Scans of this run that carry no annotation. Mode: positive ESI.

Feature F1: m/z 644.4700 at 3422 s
133.0859=53
149.0237=136
157.1223=434
158.1260=51
159.1382=115
173.1172=70
173.1325=55
175.1330=1000
176.1363=89
233.1749=287
239.1065=915
240.1099=82
241.1221=273
264.0655=54
291.2162=62
362.1416=66
413.2687=48
515.3597=67

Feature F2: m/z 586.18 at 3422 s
123.1171=49
157.1223=74
175.1329=169
227.2005=138
233.1752=50
239.1065=972
240.1099=111
241.1224=104
257.2475=44
313.2734=1000
314.2769=223
551.5024=186
552.5080=78

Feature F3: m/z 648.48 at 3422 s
135.1169=542
136.1203=69
149.0232=121
149.1326=119
157.1222=175
159.1379=56
163.1482=64
175.1329=361
177.1638=307
178.1669=33
189.1637=132
227.2006=98
233.1745=135
239.1062=32
259.2419=1000
260.2454=254
269.2264=190
270.2286=57
287.2350=32
361.2737=379
362.2763=98
363.2876=72
389.2687=478
390.2729=145
391.2826=134

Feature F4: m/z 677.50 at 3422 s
149.0234=228
157.1223=398
159.1378=105
168.0785=162
175.1329=1000
176.1361=117
177.1633=39
184.0735=34
227.2007=46
231.1024=78
233.1745=458
234.1782=76
247.2049=42
251.1842=36
259.2412=47
288.2910=34
291.2178=98
303.3042=39
309.2254=74
367.2679=42
389.2474=35
423.1720=35
447.2910=76
505.3322=86
549.3115=114
563.3746=43
605.3775=94
621.4177=100

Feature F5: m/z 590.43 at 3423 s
174.0720=30
175.1329=870
176.1367=82
227.2008=43
232.1136=33
233.1749=355
234.1790=63
239.1067=1000
240.0871=34
240.1098=602
241.1239=136
242.1256=39
247.2055=36
251.1842=41
291.2170=79
299.2587=40
301.1416=41
309.2260=31
310.3099=94
313.2724=177
314.2766=220
315.2793=86
362.1421=32
413.2679=222
414.2694=74
446.2950=35
553.5073=64

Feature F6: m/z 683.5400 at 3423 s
149.1325=69
157.1224=63
163.1482=67
175.1330=159
177.1637=1000
178.1672=146
179.1810=45
189.1638=435
190.1675=72
233.1745=80
259.2419=993
260.2454=236
261.2564=56
269.2261=91
285.2784=46
359.0284=96
361.2734=939
362.2768=271
363.2874=165
446.3829=76
460.4011=156
461.4049=52
495.2661=86
496.2689=250
497.2721=55
552.3325=118
647.5049=69
648.5063=47

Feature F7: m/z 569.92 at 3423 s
123.1170=96
137.1325=61
149.0233=110
151.1481=33
157.1223=105
175.1329=205
227.2002=109
233.1748=71
257.2477=52
278.2836=46
279.2878=39
299.2577=217
311.2580=52
313.2733=1000
314.2765=220
422.8050=40
535.4705=69
537.4861=64
551.5034=80

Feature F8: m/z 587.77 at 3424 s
123.1171=49
137.1329=31
149.0234=32
157.1224=48
175.1329=142
227.2007=32
233.1745=47
239.1065=828
240.1099=131
241.1227=79
257.2473=55
313.2734=1000
314.2768=254
315.2796=33
413.2667=32
551.5034=173
552.5062=97

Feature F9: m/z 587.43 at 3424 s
123.1171=45
137.1326=32
157.1221=53
175.1328=139
227.2005=38
233.1742=33
239.1063=776
240.1098=137
241.1223=90
257.2475=52
313.2733=1000
314.2767=273
315.2805=37
551.5035=174
552.5069=74

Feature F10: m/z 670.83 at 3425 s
149.0234=744
157.1223=405
159.1380=106
167.0343=81
173.1173=58
175.1328=1000
176.1364=117
177.1639=113
227.2004=709
233.1745=497
234.1780=70
251.1848=71
259.2419=120
260.2452=96
283.2633=100
285.0091=64
291.2141=110
299.0620=64
309.2262=57
311.2932=65
355.0695=58
359.0282=99
360.0276=78
361.0257=72
362.2754=61
363.2878=182
364.2916=197
621.4186=60

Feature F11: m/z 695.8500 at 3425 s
149.0233=748
157.0858=272
157.1223=391
159.1377=98
167.0337=97
175.1328=1000
176.1358=96
184.0733=777
185.0772=142
227.1999=124
233.1745=439
234.1776=92
285.2785=190
291.2151=107
309.2779=96
389.2497=113
413.2659=129
446.3837=488
447.2921=158
447.3876=113
458.3848=117
460.3991=158
472.3991=310
505.3342=110
563.3757=134
621.4189=119
679.4642=111
693.5976=756

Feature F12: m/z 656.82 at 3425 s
149.0233=130
157.1223=429
158.1259=45
159.1379=100
173.1176=60
175.1329=1000
176.1366=103
215.1640=49
227.2004=245
233.1745=474
234.1779=62
251.1847=59
291.2169=100
309.2263=70
313.2734=41
349.2590=42
367.2696=65
389.2506=52
425.3111=42
447.2934=92
505.3317=80
563.3768=59
621.4210=72

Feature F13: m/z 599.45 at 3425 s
133.0859=37
135.0807=88
149.0235=295
157.1223=442
159.1380=96
175.1329=1000
176.1361=102
227.2007=85
233.1747=311
255.2318=73
299.0609=126
300.0619=105
301.0607=155
302.0600=39
313.2740=203
314.2762=123
323.2038=39
343.0547=110
389.2509=42
399.1973=202
413.2624=56
423.2744=88
446.2916=84
447.2938=135
469.1958=67
505.3329=79
541.4074=42
563.3763=99

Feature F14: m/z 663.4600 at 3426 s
149.1327=33
157.1224=47
175.1330=96
177.1638=130
189.1639=71
227.2004=40
233.1745=38
259.2419=451
269.2267=60
361.2734=635
383.1400=73
389.2696=32
439.2033=366
440.2066=120
495.2658=1000
496.2692=361
497.2711=56
551.3287=509
552.3319=203
553.3326=33
607.3907=126
608.3940=51
647.5043=55

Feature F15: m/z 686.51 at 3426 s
149.0234=967
150.0268=141
157.1223=298
171.0653=163
175.1330=711
177.1638=845
178.1673=283
179.1791=147
189.1639=339
191.1795=198
233.1740=351
255.2322=206
259.2422=705
260.2448=318
261.2569=259
283.2633=273
357.2630=396
359.0286=252
360.0280=144
361.2740=438
362.2780=405
363.2876=718
364.2927=233
446.3876=204
460.4009=1000
461.4041=392
649.5182=146
684.6136=494

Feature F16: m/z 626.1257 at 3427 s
149.0234=1000
149.0441=248
150.0269=92
157.1224=402
159.1379=87
167.0345=131
167.0554=211
175.1330=901
176.1364=100
221.0839=182
225.0429=771
226.0435=193
227.0209=95
227.0414=93
227.2004=707
233.1746=391
239.0949=840
240.0963=279
241.0926=134
285.0096=89
291.2168=79
294.2794=97
299.0615=449
300.0613=125
459.2991=91
513.3505=95
515.3641=271
571.4245=78

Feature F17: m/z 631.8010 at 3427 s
133.0862=38
149.0233=125
157.1224=182
159.1382=39
175.1330=443
176.1364=44
227.1448=33
233.1746=192
279.1013=1000
280.1047=196
283.2050=44
291.2142=33
335.1641=385
336.1673=87
391.2283=34
413.2655=33
447.2932=30

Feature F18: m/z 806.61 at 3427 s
184.0735=1000
185.0766=39
301.1407=56
413.2662=165
414.2693=138

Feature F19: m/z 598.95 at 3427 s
133.0858=64
135.1169=97
149.0234=390
149.1325=67
157.1223=438
159.1378=103
175.1330=1000
176.1364=85
227.2007=76
233.1748=415
255.2318=96
291.2159=88
299.0603=134
300.0616=118
301.0589=133
313.2736=517
314.2786=137
323.2586=147
325.2729=85
343.0547=166
367.2682=43
413.2668=42
447.2951=139
469.1983=156
470.1985=43
505.3365=88
561.4852=180
562.4897=95

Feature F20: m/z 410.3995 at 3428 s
57.0707=108
71.0863=123
149.0234=1000
150.0267=121
167.0340=46

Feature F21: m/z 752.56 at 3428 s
157.1223=143
159.1378=45
168.0785=44
175.1330=415
177.1639=36
184.0733=1000
185.0771=226
186.0780=103
227.2006=360
228.2039=58
233.1742=174
285.2781=53
291.2175=37
301.1410=109
341.3072=40
367.2682=36
413.2664=345
414.2728=76

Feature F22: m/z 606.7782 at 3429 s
133.0860=108
149.0234=82
149.0446=103
157.1223=389
158.1257=53
159.1380=88
167.0558=105
171.1388=48
175.1329=1000
176.1361=100
221.0830=97
225.0428=352
226.0431=64
227.2004=52
233.1745=364
239.0953=240
239.1039=185
240.1115=59
251.1852=51
290.2834=32
291.2153=94
299.0613=194
309.2254=77
353.1258=48
367.2679=62
447.2910=62
505.3344=53
563.3777=31

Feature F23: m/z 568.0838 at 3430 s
123.1172=84
133.0865=33
137.1326=48
149.0234=139
151.1482=35
157.1224=102
175.1329=214
227.2006=152
233.1748=77
257.2477=76
266.2836=65
278.2841=508
279.2876=129
296.2959=61
299.2583=90
311.2578=43
313.2735=1000
314.2767=169
325.2742=36
422.8025=35
425.8268=38
535.4741=75
551.5034=104
552.5071=53

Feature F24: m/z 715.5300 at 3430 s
149.0234=525
157.1223=365
159.1382=81
167.0338=54
168.0785=79
173.1174=62
175.1330=1000
176.1364=103
184.0738=79
191.1430=347
227.2006=448
233.1748=454
234.1774=68
251.1855=54
255.2317=583
256.2353=123
291.2153=82
309.2787=446
310.2820=118
367.2691=75
383.0869=88
447.2922=63
505.3337=54
509.2298=84
563.3754=60
655.5036=61
679.4641=69
713.6330=106

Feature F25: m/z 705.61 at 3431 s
149.0233=337
151.1483=293
153.0545=314
157.1222=453
168.0781=109
171.0654=387
175.1329=1000
177.1637=108
184.0734=822
189.0753=234
189.1640=76
207.2106=262
225.2214=78
227.2002=90
233.1748=414
255.2319=599
283.2626=627
284.2668=185
297.2575=214
312.3264=76
313.3292=83
357.2630=1000
358.2669=299
431.3003=328
537.5270=609
538.5292=288
565.5211=581
566.5240=86

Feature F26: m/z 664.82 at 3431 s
149.1325=60
157.1221=84
163.1480=53
175.1330=234
177.1638=293
189.1638=143
227.2002=74
233.1745=96
259.2419=777
260.2452=117
269.2264=105
359.0264=40
361.2734=1000
362.2767=202
363.2885=40
383.1396=82
389.2682=50
439.2031=356
440.2065=125
495.2658=976
496.2694=381
497.2743=66
551.3287=344
552.3316=166
607.3895=76
608.3917=46
647.5024=82
648.5065=44

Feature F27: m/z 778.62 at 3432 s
167.0339=235
175.1330=90
184.0734=1000
185.0771=50
227.2004=110
233.1749=36
241.1797=52
259.1903=50

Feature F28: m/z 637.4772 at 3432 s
133.0861=58
149.0234=247
157.1223=427
158.1258=50
159.1381=105
171.1016=72
173.1173=58
175.1329=1000
176.1363=127
184.0732=55
227.2004=54
231.1588=43
233.1745=454
234.1779=58
239.1055=48
251.1850=43
291.2162=102
309.2268=66
327.0783=81
331.2083=40
367.2685=60
389.2513=66
447.2924=85
453.2193=70
471.1903=68
505.3374=90
563.3746=73
621.4185=110

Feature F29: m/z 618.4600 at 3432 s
133.0862=64
137.1069=46
149.0234=94
157.1223=517
158.1258=46
159.1379=95
173.1172=47
175.1329=1000
176.1363=118
227.2003=118
233.1744=404
234.1776=52
239.1066=145
251.1850=59
279.1012=313
280.1049=243
281.1086=36
283.2624=36
291.2166=78
309.2272=58
367.2687=59
389.2495=38
447.2913=77
505.3347=61
563.3764=93
616.5172=57

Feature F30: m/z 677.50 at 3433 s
149.0236=158
149.1322=40
157.1225=370
159.1378=96
168.0786=50
173.1179=43
175.1330=1000
176.1369=92
177.1636=40
227.2000=46
233.1745=381
234.1780=48
247.2048=31
251.1844=41
259.2397=34
291.2141=34
309.2257=48
367.2682=53
447.2903=51
455.1996=47
511.2607=56
549.3121=50
563.3766=95
621.4156=48

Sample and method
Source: Theonella swinhoei
Acquired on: Q Exactive
Strain: yellow chemotype
Material: whole sponge
Dataset: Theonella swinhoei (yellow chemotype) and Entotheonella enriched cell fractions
